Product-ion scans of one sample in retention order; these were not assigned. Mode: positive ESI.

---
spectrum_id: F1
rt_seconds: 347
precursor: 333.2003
masses: [108.0796, 109.1003, 123.1265, 128.0709, 133.1069, 137.1301, 206.1169, 235.0902, 249.0893, 252.1552, 266.1557, 280.2346, 305.2030, 305.7109, 313.2140, 317.2780, 318.2359, 333.2047]
heights: [18, 18, 21, 100, 19, 18, 39, 21, 19, 21, 19, 33, 21, 29, 19, 19, 20, 98]

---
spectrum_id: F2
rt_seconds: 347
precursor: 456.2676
masses: [152.0685, 171.0551, 181.0525, 207.0931, 209.0972, 254.1216, 301.1346, 359.2135, 363.1293, 376.1546, 376.2466, 377.2476, 377.7350, 378.2563, 384.1603, 388.2573, 395.2004, 456.2723]
heights: [18, 6, 6, 6, 7, 6, 6, 6, 6, 6, 100, 26, 6, 7, 7, 6, 7, 32]

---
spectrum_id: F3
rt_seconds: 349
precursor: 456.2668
masses: [97.9359, 152.0701, 153.0712, 201.1273, 220.0938, 228.0031, 243.0726, 250.1078, 299.1446, 310.1706, 329.1496, 364.2181, 368.9587, 376.2458, 377.2484, 379.2493, 454.2326, 456.2710]
heights: [3, 10, 3, 3, 4, 3, 3, 3, 4, 7, 3, 3, 3, 100, 45, 6, 3, 48]

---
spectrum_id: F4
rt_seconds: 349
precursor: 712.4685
masses: [165.1278, 205.1269, 244.1008, 255.1599, 313.1784, 337.2541, 355.2827, 361.2326, 362.2348, 371.2101, 376.2469, 377.2480, 378.2464, 546.2939, 549.8640, 570.0731, 579.1762, 662.7240]
heights: [4, 4, 4, 4, 4, 4, 4, 19, 10, 4, 100, 19, 7, 5, 5, 4, 5, 5]

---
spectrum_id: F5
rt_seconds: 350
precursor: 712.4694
masses: [208.0950, 220.9330, 349.1640, 357.1870, 359.1898, 359.2246, 361.2378, 362.2385, 375.1906, 376.2439, 377.2461, 379.2676, 380.2179, 428.0055, 488.2882, 502.8159, 550.3724, 597.7736]
heights: [10, 10, 8, 5, 7, 6, 7, 8, 7, 100, 54, 7, 7, 6, 6, 6, 5, 6]

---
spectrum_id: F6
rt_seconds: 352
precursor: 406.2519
masses: [164.0701, 165.0716, 167.0336, 183.0870, 187.0246, 229.0261, 250.1132, 267.1401, 288.1830, 337.1986, 342.2171, 344.2172, 354.2743, 361.2084, 369.1920, 387.2466, 404.2378, 406.2560]
heights: [4, 4, 5, 10, 4, 4, 5, 5, 4, 4, 4, 7, 5, 5, 4, 8, 13, 100]

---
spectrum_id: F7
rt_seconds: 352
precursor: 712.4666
masses: [152.0690, 176.0656, 201.1245, 213.1281, 355.2377, 361.2345, 362.2327, 362.2684, 374.2224, 376.2441, 377.2507, 406.2559, 511.8315, 536.7538, 566.2778, 635.9567, 677.3452, 710.4677]
heights: [8, 7, 8, 10, 8, 14, 13, 8, 8, 100, 17, 9, 9, 8, 8, 10, 7, 13]

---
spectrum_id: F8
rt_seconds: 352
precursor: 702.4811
masses: [135.0148, 136.0366, 152.0715, 174.0905, 213.0497, 348.2962, 349.2288, 351.1568, 374.2320, 376.2464, 377.2461, 378.2534, 381.1890, 406.2533, 498.9072, 575.1263, 645.4127, 698.4287]
heights: [8, 8, 7, 9, 7, 8, 9, 8, 13, 100, 46, 12, 8, 16, 8, 8, 8, 8]

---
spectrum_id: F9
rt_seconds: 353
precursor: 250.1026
masses: [97.9912, 111.1176, 126.0925, 130.0885, 148.1215, 162.9765, 187.8942, 188.1074, 199.0498, 200.9498, 201.1473, 202.1167, 206.1086, 207.1197, 220.1148, 221.2028, 228.0576, 245.1066]
heights: [72, 89, 70, 83, 77, 72, 89, 91, 87, 77, 87, 78, 87, 83, 81, 100, 94, 78]

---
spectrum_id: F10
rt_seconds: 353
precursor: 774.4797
masses: [234.1665, 268.1173, 321.1385, 322.1464, 376.2468, 377.2492, 395.1688, 407.2119, 418.2492, 419.2115, 419.2755, 419.9903, 420.2688, 421.2336, 422.2359, 423.2343, 423.2646, 709.3657]
heights: [4, 7, 13, 5, 40, 10, 4, 4, 6, 4, 6, 5, 6, 100, 23, 6, 5, 4]

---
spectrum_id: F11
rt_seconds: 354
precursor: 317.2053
masses: [100.0490, 105.0716, 135.1191, 143.0926, 148.9925, 173.1362, 207.1820, 215.9329, 234.0325, 239.9860, 265.1891, 294.6798, 301.1589, 301.2137, 302.2217, 304.1817, 315.1927, 317.2095]
heights: [2, 1, 1, 1, 1, 1, 1, 1, 1, 1, 2, 1, 1, 7, 3, 2, 19, 100]

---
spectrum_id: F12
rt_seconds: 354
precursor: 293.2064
masses: [107.0916, 121.1022, 133.1023, 135.1156, 145.0708, 151.1113, 154.0960, 161.1396, 163.1109, 163.1443, 179.1414, 180.1502, 207.1762, 275.1978, 277.2157, 278.2246, 291.1916, 293.2105]
heights: [7, 10, 7, 8, 8, 9, 8, 8, 19, 7, 24, 17, 14, 19, 52, 9, 15, 100]

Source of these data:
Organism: Cyanobacteria
MS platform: maXis
Preparation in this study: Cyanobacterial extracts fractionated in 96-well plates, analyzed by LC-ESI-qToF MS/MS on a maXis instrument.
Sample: method: LC-ESI-qToF MS/MS, maXis
Study: Cyanobacteria
